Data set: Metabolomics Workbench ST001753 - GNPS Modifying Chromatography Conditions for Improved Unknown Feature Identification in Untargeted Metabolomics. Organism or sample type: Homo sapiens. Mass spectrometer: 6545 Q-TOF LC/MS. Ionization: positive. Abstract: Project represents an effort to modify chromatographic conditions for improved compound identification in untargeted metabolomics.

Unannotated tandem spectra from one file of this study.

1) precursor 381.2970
80.9486 (9), 90.9796 (11), 142.0219 (7), 144.0659 (17), 209.8703 (9), 245.7978 (7), 261.1103 (6), 261.2515 (8), 265.2681 (10), 273.0842 (2), 273.8746 (3), 275.1358 (5), 297.1059 (3), 306.1348 (8), 343.9757 (3), 350.1474 (7), 381.2946 (100)

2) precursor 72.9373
41.0384 (12), 42.0332 (29), 43.0179 (76), 44.0484 (6), 44.1539 (5), 45.0149 (10), 45.0336 (56), 55.9343 (89), 58.0636 (8), 72.9369 (100)

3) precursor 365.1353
74.0980 (1), 82.9456 (2), 126.0499 (1), 177.0063 (2), 203.0542 (3), 226.9081 (3), 229.9079 (1), 243.0974 (9), 260.0772 (1), 262.2104 (1), 270.8818 (2), 291.2318 (8), 305.2106 (1), 307.2680 (2), 365.1348 (100)

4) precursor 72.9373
41.0396 (2), 44.0502 (17), 45.0340 (34), 45.0531 (21), 55.9345 (35), 57.0566 (9), 58.0665 (10), 72.9371 (100)

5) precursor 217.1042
55.9353 (52), 80.9469 (37), 84.9381 (55), 84.9572 (41), 96.0674 (13), 113.9411 (63), 140.8696 (33), 141.8650 (6), 142.9077 (38), 156.8648 (61), 167.8595 (13), 217.1009 (100)

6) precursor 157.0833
52.9482 (89), 56.0472 (69), 68.9421 (13), 69.0191 (45), 94.9423 (52), 96.9362 (100), 96.9716 (5), 97.1032 (25), 124.9553 (4)

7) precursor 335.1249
64.9768 (11), 91.0557 (9), 154.9873 (6), 164.1006 (5), 167.1435 (4), 201.0978 (10), 203.1347 (8), 276.0529 (11), 279.0641 (2), 304.3727 (3), 335.1274 (100)

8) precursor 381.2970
89.0593 (4), 90.9778 (21), 141.0499 (18), 165.8516 (6), 224.1661 (3), 233.2275 (6), 234.8820 (14), 249.1564 (6), 313.1910 (21), 320.1360 (7), 325.2375 (4), 350.1903 (9), 381.2943 (100)

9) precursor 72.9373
42.0339 (10), 43.0185 (3), 45.0344 (36), 45.0530 (20), 55.9344 (46), 57.0560 (7), 72.9374 (100)

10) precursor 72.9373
44.0500 (29), 44.9979 (9), 45.0342 (26), 45.0527 (6), 55.9351 (55), 72.9376 (100)

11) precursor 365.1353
64.9763 (4), 111.1152 (3), 126.0476 (7), 194.9358 (2), 203.0563 (1), 229.9073 (2), 243.0926 (3), 262.2096 (6), 274.7891 (2), 292.0921 (1), 302.9155 (2), 321.2881 (10), 321.3363 (1), 333.1985 (11), 333.2289 (5), 333.2793 (1), 347.1815 (4), 365.1341 (100)

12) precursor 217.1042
51.9393 (55), 80.9505 (55), 81.9501 (63), 84.9371 (39), 100.9720 (5), 140.8714 (25), 156.8662 (25), 167.8611 (100), 171.0185 (9), 171.8523 (44), 195.8645 (61), 217.1055 (66)

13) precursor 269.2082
64.9766 (40), 73.0383 (100), 73.0695 (5), 121.0995 (97), 121.1226 (10), 140.0772 (49), 206.8601 (14), 226.2533 (48), 237.1465 (64), 269.2054 (68)

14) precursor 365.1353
122.9110 (2), 137.0946 (1), 156.0631 (9), 196.9970 (6), 202.0318 (8), 203.0470 (18), 203.0793 (2), 243.0629 (2), 243.0967 (16), 243.1605 (1), 283.8900 (8), 300.8459 (6), 306.8412 (4), 307.2734 (9), 319.7829 (12), 347.2016 (2), 365.1348 (100)

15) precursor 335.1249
64.9775 (9), 88.9791 (11), 133.0828 (3), 135.1143 (9), 135.1323 (2), 173.0449 (14), 178.0666 (8), 251.0962 (14), 261.0717 (8), 303.0509 (7), 303.2358 (21), 303.2997 (2), 335.1236 (100)

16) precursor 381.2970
64.9766 (34), 90.9746 (38), 121.0634 (32), 147.0476 (43), 244.9070 (61), 244.9699 (3), 260.9346 (4), 289.0217 (8), 313.1920 (34), 335.2529 (26), 336.2997 (6), 349.2818 (4), 351.1546 (24), 381.2993 (100)

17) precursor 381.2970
90.9764 (34), 133.0869 (100), 133.1311 (4), 205.1408 (7), 221.1508 (54), 235.2010 (27), 248.7778 (33), 312.9199 (75), 349.2589 (10)

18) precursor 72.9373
41.0402 (16), 42.9996 (9), 43.0180 (17), 44.0136 (21), 45.0156 (8), 45.0346 (37), 46.0649 (13), 55.9344 (92), 56.0255 (9), 56.0568 (12), 60.5416 (4), 72.9368 (100)

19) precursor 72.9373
42.0329 (3), 43.0178 (8), 44.0491 (5), 44.9970 (6), 45.0340 (48), 55.9345 (33), 58.0219 (5), 72.9372 (100)

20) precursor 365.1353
80.9455 (13), 84.0803 (22), 126.0463 (6), 141.1005 (11), 189.0320 (7), 200.8744 (1), 203.0542 (13), 208.1309 (8), 224.8915 (14), 243.0981 (6), 262.7697 (3), 266.1332 (12), 274.7873 (6), 297.0226 (9), 300.8517 (1), 307.1665 (13), 307.2747 (17), 318.7864 (21), 319.9338 (15), 320.7876 (6), 333.3153 (4), 365.1341 (100)

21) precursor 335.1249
64.9769 (9), 68.9959 (5), 89.0593 (26), 90.9766 (31), 91.0557 (30), 229.1885 (22), 302.8590 (14), 303.1361 (9), 303.2324 (8), 335.1237 (100)

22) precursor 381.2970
73.0421 (2), 116.9897 (3), 134.0208 (34), 134.0681 (2), 142.9358 (16), 163.0704 (14), 241.1517 (6), 305.8368 (4), 321.0526 (27), 321.1052 (2), 335.1111 (23), 336.2264 (5), 337.1586 (18), 339.3734 (5), 348.9741 (12), 349.2195 (12), 349.2396 (9), 364.0750 (7), 366.1759 (8), 381.2945 (100)

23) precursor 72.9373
41.0388 (30), 42.0350 (23), 44.0131 (5), 44.0503 (42), 45.0336 (72), 45.0517 (10), 55.9347 (100), 72.9371 (99)

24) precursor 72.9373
41.0395 (4), 43.0000 (12), 43.0168 (5), 44.0494 (18), 45.0337 (36), 45.0530 (12), 55.9347 (100), 57.0580 (10), 70.0631 (5), 72.9365 (72)

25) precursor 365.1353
64.9772 (6), 90.9750 (18), 91.0125 (1), 95.0860 (11), 121.0073 (10), 126.0505 (10), 203.2425 (2), 205.0844 (14), 205.1159 (2), 214.8664 (3), 229.9088 (3), 229.9251 (4), 244.1052 (11), 253.0706 (3), 262.2139 (3), 274.7941 (6), 332.9403 (1), 333.2017 (7), 365.1362 (100)

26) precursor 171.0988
57.9335 (15), 72.0449 (35), 79.9579 (100), 79.9847 (10), 83.0479 (53), 96.9208 (24), 97.9380 (95), 98.9611 (74), 139.0704 (51), 143.0836 (36), 156.0922 (24), 171.0967 (16)

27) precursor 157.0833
50.9551 (24), 51.9405 (19), 52.9487 (97), 53.9478 (33), 56.9427 (34), 67.9350 (29), 73.0371 (19), 77.0390 (65), 96.9376 (100), 97.0963 (29), 141.0669 (23)

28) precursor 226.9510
77.0370 (6), 83.0500 (10), 90.9766 (100), 131.0831 (10), 151.0070 (6), 167.0163 (12), 196.9734 (4), 197.0312 (10)

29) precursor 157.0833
52.9463 (44), 67.9344 (11), 73.9537 (94), 92.9677 (59), 96.9378 (100), 104.0544 (31), 136.9164 (10)

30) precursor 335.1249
90.9761 (17), 95.0836 (5), 164.0743 (11), 173.0458 (22), 173.0903 (1), 271.1561 (4), 335.1214 (100)

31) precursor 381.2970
61.0392 (16), 69.0714 (2), 75.0422 (8), 193.0418 (6), 212.9843 (8), 217.1555 (39), 243.2962 (10), 339.1945 (6), 350.2019 (5), 351.2567 (3), 381.3004 (100)

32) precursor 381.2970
55.0161 (6), 115.9609 (5), 127.9555 (15), 169.1290 (13), 231.0650 (1), 254.8988 (9), 266.2199 (3), 291.1535 (10), 316.8940 (1), 325.9862 (20), 349.1567 (7), 349.2234 (9), 350.2304 (2), 381.2964 (100)

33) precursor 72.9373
43.0185 (22), 43.0538 (5), 44.0133 (11), 44.0498 (33), 45.0341 (36), 45.0529 (15), 55.9346 (72), 55.9570 (3), 56.0508 (14), 57.0570 (14), 58.0401 (5), 72.9377 (100)

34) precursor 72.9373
41.0375 (9), 43.0185 (26), 44.0148 (8), 44.0500 (20), 45.0337 (26), 55.9346 (77), 72.9369 (100)

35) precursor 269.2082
69.0709 (21), 85.1013 (41), 86.0557 (6), 93.0278 (10), 95.8975 (6), 100.9461 (15), 160.8772 (14), 226.2484 (10), 237.1228 (23), 237.1677 (2), 258.8497 (3), 269.2077 (100)

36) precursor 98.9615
43.0194 (5), 62.9621 (42), 70.0656 (29), 80.9740 (100)

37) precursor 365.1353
101.0560 (8), 122.0681 (23), 126.0506 (9), 151.0986 (7), 151.1460 (1), 160.9695 (22), 161.0148 (2), 222.0487 (15), 240.2328 (5), 251.9598 (9), 262.2145 (9), 307.2676 (13), 319.7916 (7), 333.2069 (5), 333.9119 (2), 345.1383 (3), 363.0737 (2), 365.1366 (100)

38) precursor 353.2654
64.9777 (9), 72.0815 (15), 132.9881 (82), 133.0390 (8), 165.1579 (19), 170.9872 (7), 189.0141 (40), 240.1318 (62), 241.0972 (21), 253.2224 (10), 294.1760 (7), 294.9996 (4), 297.1904 (28), 307.0907 (9), 307.2635 (30), 310.1248 (14), 310.3450 (100), 311.2721 (23), 321.1702 (59), 353.2609 (73)

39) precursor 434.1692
90.0906 (5), 90.9758 (6), 119.0849 (5), 149.0231 (7), 163.0605 (13), 164.0599 (9), 237.0774 (100), 238.0776 (24), 385.1137 (4)

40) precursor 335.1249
64.9771 (15), 64.9959 (2), 90.9763 (6), 91.0537 (17), 166.9602 (10), 179.0661 (19), 179.1021 (2), 196.8828 (16), 214.9093 (13), 240.9100 (5), 258.8852 (6), 260.1711 (12), 275.1204 (8), 303.1483 (10), 303.1967 (2), 335.1247 (100)

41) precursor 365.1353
46.0666 (8), 46.9864 (2), 64.9780 (15), 79.0158 (5), 88.9776 (4), 92.9802 (2), 95.0859 (4), 126.0570 (1), 130.1551 (4), 157.1026 (7), 163.0760 (20), 170.0250 (3), 203.0542 (7), 229.0661 (3), 243.0980 (4), 243.2963 (2), 268.9078 (5), 291.0924 (1), 305.3268 (10), 307.2671 (3), 333.0951 (14), 334.2359 (2), 365.1345 (100)

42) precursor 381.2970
64.9749 (7), 73.0289 (20), 88.0480 (4), 244.9044 (5), 257.0975 (3), 275.8076 (2), 303.0784 (11), 319.1549 (2), 321.0398 (5), 335.9416 (2), 381.2952 (100)

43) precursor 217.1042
55.0557 (3), 55.9344 (34), 80.9467 (11), 101.0558 (2), 109.1001 (12), 121.0301 (5), 140.8681 (8), 142.9076 (17), 143.0686 (2), 156.8673 (40), 157.8571 (4), 175.1117 (9), 184.8599 (11), 184.9532 (8), 217.1052 (100)

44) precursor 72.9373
43.0175 (19), 43.0373 (16), 44.0491 (18), 45.0337 (62), 45.0524 (34), 46.0643 (6), 55.0541 (8), 55.9345 (100), 70.0647 (10), 72.9379 (49)

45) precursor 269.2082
43.0190 (88), 51.9400 (23), 57.0682 (9), 64.9802 (31), 69.0690 (54), 85.0640 (23), 88.9808 (11), 101.0570 (33), 122.0520 (100), 122.0939 (6), 135.0769 (16), 143.0830 (10), 151.1108 (34), 154.9740 (32), 167.0025 (16), 200.9521 (21), 238.8326 (26), 269.2072 (73)

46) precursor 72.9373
41.0388 (15), 43.0003 (5), 43.0191 (19), 44.0490 (36), 45.0340 (38), 55.9349 (100), 72.9375 (78)

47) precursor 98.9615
43.0170 (6), 55.0547 (4), 65.0373 (11), 66.9481 (5), 69.0345 (16), 70.9405 (23), 80.9738 (100)

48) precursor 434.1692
64.9778 (8), 163.0607 (12), 207.0708 (7), 237.0801 (100), 385.1143 (10)

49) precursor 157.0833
52.9475 (13), 74.9312 (35), 83.9299 (71), 94.9418 (39), 96.9363 (100), 97.1234 (7), 98.0811 (40), 129.0703 (44)

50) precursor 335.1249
90.9788 (13), 133.0979 (12), 173.0454 (15), 198.9680 (11), 226.8978 (6), 247.8600 (14), 255.1037 (1), 258.9900 (6), 269.8813 (6), 279.0618 (15), 303.1566 (15), 335.1230 (100)

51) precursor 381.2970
64.9712 (10), 72.0819 (38), 157.0810 (11), 176.9199 (8), 199.0656 (9), 246.1211 (3), 279.0818 (5), 287.0072 (9), 305.1191 (8), 316.1638 (8), 318.1540 (16), 333.0477 (8), 336.1393 (2), 340.2036 (15), 349.2689 (3), 363.2433 (9), 381.2946 (100)
